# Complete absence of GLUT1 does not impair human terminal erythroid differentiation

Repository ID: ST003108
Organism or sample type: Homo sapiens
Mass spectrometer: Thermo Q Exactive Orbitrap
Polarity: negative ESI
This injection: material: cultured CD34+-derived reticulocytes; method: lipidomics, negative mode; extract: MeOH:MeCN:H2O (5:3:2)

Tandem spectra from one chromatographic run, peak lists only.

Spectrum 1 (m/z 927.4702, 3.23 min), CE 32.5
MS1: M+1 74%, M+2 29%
78.958:564 87.915:420 92.101:637 152.996:471 283.265:999 452.710:439 554.964:568 575.128:574 630.156:578 766.540:562

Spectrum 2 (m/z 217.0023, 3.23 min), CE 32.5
59.012:999 107.080:30 174.991:424 217.002:206

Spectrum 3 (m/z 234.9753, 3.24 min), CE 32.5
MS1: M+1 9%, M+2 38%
59.012:999 207.951:63

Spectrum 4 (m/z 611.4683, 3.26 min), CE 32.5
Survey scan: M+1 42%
84.046:505 99.008:934 110.085:506 172.017:585 188.110:611 225.112:999 243.124:702 288.150:531 611.468:868

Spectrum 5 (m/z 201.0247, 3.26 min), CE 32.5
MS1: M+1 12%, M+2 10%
59.012:999 125.096:31 157.035:81 162.129:31 201.025:98

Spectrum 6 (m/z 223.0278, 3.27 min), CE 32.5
74.989:56 149.009:26 159.135:19 206.996:28 223.028:999

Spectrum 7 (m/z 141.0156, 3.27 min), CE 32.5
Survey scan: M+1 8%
59.012:999

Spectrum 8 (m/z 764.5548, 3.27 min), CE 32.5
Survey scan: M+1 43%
61.987:999 78.958:200 92.099:33 168.042:152 227.201:127 255.233:133 687.544:50 690.553:84

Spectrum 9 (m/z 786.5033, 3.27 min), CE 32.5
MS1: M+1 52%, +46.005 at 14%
78.957:113 92.100:90 140.011:94 152.995:95 196.038:74 259.243:83 279.232:111 283.265:197 303.233:999 419.257:56

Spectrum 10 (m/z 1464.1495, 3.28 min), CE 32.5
168.042:419 338.182:32 687.544:999 694.260:34 1174.432:36 1178.766:39

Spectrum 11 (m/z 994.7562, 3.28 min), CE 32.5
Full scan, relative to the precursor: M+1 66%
84.928:181 86.963:174 92.101:999 143.039:185 167.829:199 224.119:180 335.102:216 454.001:205

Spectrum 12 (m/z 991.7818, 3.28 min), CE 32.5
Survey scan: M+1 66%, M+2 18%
92.099:999 92.104:689 191.874:480 361.912:539

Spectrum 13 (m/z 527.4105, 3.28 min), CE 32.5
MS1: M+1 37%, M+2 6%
95.049:140 97.064:999 111.077:95 113.123:100 159.065:291 252.173:106 333.397:106 368.942:131 527.408:203

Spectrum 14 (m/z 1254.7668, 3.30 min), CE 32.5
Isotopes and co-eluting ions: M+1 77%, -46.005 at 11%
92.102:999 107.137:224 246.056:231 1087.349:282

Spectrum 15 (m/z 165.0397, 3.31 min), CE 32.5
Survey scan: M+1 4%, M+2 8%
74.989:67 79.956:49 80.964:44 91.021:45 121.028:190 149.008:999 165.040:183

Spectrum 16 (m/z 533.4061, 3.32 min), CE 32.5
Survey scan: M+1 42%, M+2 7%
59.012:999 92.103:106 219.087:180 387.275:100 457.355:184 473.385:645

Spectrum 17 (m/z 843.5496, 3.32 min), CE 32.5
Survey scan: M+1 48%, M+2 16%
59.012:59 61.987:999 92.101:56 255.232:95 256.236:104 279.232:71 282.251:52 303.233:109 304.237:134 305.238:71

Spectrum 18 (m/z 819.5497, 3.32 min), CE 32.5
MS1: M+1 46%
59.012:31 61.987:999 92.103:71 255.232:115 256.237:102 257.240:50 279.233:220 280.237:234 281.239:125 303.232:34

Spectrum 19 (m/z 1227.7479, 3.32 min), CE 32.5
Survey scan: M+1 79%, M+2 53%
92.100:999 98.136:325 108.961:294 221.155:405 257.058:361 590.340:337 922.108:364 955.059:406

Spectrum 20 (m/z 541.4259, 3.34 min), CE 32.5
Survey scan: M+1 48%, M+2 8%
83.049:83 92.101:70 109.064:32 111.080:999 173.081:380 541.426:145

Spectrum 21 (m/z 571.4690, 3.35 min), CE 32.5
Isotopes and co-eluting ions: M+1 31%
61.987:999 92.101:556 101.049:81 112.966:93 155.973:78

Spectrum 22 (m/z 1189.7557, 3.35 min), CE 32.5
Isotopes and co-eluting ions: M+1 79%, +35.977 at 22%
145.864:806 180.809:872 223.038:897 1003.318:999

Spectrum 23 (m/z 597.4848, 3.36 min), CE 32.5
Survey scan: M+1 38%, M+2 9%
61.987:999 92.102:75

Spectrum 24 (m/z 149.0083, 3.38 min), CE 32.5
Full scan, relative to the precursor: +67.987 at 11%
65.013:79 65.997:126 149.009:999

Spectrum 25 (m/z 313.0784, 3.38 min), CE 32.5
68.929:74 74.989:114 77.992:65 91.021:999 92.101:309 194.918:79

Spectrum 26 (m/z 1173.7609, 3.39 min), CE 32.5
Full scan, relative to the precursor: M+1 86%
92.101:62 257.155:771 259.169:65 277.181:146 387.218:199 459.239:57 605.387:89 677.410:52 1128.159:49 1173.760:999

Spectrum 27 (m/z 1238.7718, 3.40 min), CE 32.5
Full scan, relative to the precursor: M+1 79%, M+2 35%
92.099:999 498.410:405 549.555:330 1041.504:374 1092.773:462 1129.144:375

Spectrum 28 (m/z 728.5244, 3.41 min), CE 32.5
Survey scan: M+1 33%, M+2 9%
69.931:369 120.008:476 267.234:563 279.233:999 281.250:447 309.122:361 492.662:477

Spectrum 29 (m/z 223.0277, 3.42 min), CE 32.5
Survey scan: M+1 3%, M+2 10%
59.012:17 74.989:45 82.896:8 92.099:25 93.000:22 105.078:8 149.008:23 202.256:8 206.996:13 223.028:999

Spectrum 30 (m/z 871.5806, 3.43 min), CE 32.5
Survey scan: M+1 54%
61.987:999 92.102:182 281.249:94 283.264:191 284.269:155 303.232:77 304.237:132 305.247:195 306.252:178 307.264:76
